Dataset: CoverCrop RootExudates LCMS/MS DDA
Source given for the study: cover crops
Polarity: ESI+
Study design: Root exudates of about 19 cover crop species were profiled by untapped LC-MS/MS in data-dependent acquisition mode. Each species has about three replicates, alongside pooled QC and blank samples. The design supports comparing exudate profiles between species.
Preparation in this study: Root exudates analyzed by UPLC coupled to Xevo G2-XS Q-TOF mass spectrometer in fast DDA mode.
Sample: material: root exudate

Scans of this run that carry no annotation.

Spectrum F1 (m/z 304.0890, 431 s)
- +++ [over 40%]: 105.035
- ++ [10 to 40%]: 91.052; 105.072; 106.037; 124.128; 161.056; 166.073; 170.103; 176.127; 183.121; 184.121; 243.039
- + [up to 10%]: 143.088; 147.099; 160.075; 173.094; 173.122; 183.111

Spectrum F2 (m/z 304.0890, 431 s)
- +++ [over 40%]: 105.035
- ++ [10 to 40%]: 77.039; 91.055; 129.076; 131.086; 141.073; 143.083; 155.083; 155.094; 157.095; 167.086; 168.097; 171.083; 183.117; 223.109; 244.171
- + [up to 10%]: 145.066; 168.089

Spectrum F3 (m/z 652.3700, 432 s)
- +++ [over 40%]: 134.060; 152.071
- + [up to 10%]: 135.066

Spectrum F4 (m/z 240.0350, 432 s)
- +++ [over 40%]: 105.034
- ++ [10 to 40%]: 77.039; 162.019
- + [up to 10%]: 106.033; 210.132

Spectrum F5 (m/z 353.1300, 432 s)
- +++ [over 40%]: 105.036; 141.072; 143.087; 183.114; 187.108; 249.125; 279.157; 309.266
- ++ [10 to 40%]: 118.073; 155.091; 181.062; 184.120; 185.143; 207.098; 265.174; 279.107; 296.225; 334.190

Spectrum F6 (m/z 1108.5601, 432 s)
- +++ [over 40%]: 652.385
- ++ [10 to 40%]: 652.417; 653.389; 784.434; 785.429; 946.472
- + [up to 10%]: 152.068; 946.508; 947.481; 947.509; 1108.559

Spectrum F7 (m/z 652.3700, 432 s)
- +++ [over 40%]: 134.061; 152.071
- + [up to 10%]: 135.063; 153.075; 187.149

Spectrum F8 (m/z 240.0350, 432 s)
- +++ [over 40%]: 105.034; 162.020
- ++ [10 to 40%]: 77.040
- + [up to 10%]: 106.032

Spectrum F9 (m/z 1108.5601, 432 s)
- +++ [over 40%]: 652.387
- ++ [10 to 40%]: 653.385; 784.448; 785.435
- + [up to 10%]: 539.294; 634.393; 641.370; 652.420; 784.431; 913.341; 946.480; 947.472; 1108.576

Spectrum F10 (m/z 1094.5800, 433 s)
- +++ [over 40%]: 638.404
- ++ [10 to 40%]: 152.070; 639.409; 932.502; 933.508
- + [up to 10%]: 134.059; 487.342; 590.212; 620.390; 770.449; 771.450

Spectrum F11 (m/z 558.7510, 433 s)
- +++ [over 40%]: 134.060
- ++ [10 to 40%]: 152.071
- + [up to 10%]: 135.062; 135.069

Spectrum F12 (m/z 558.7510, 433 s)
- +++ [over 40%]: 134.060
- ++ [10 to 40%]: 152.071
- + [up to 10%]: 135.064
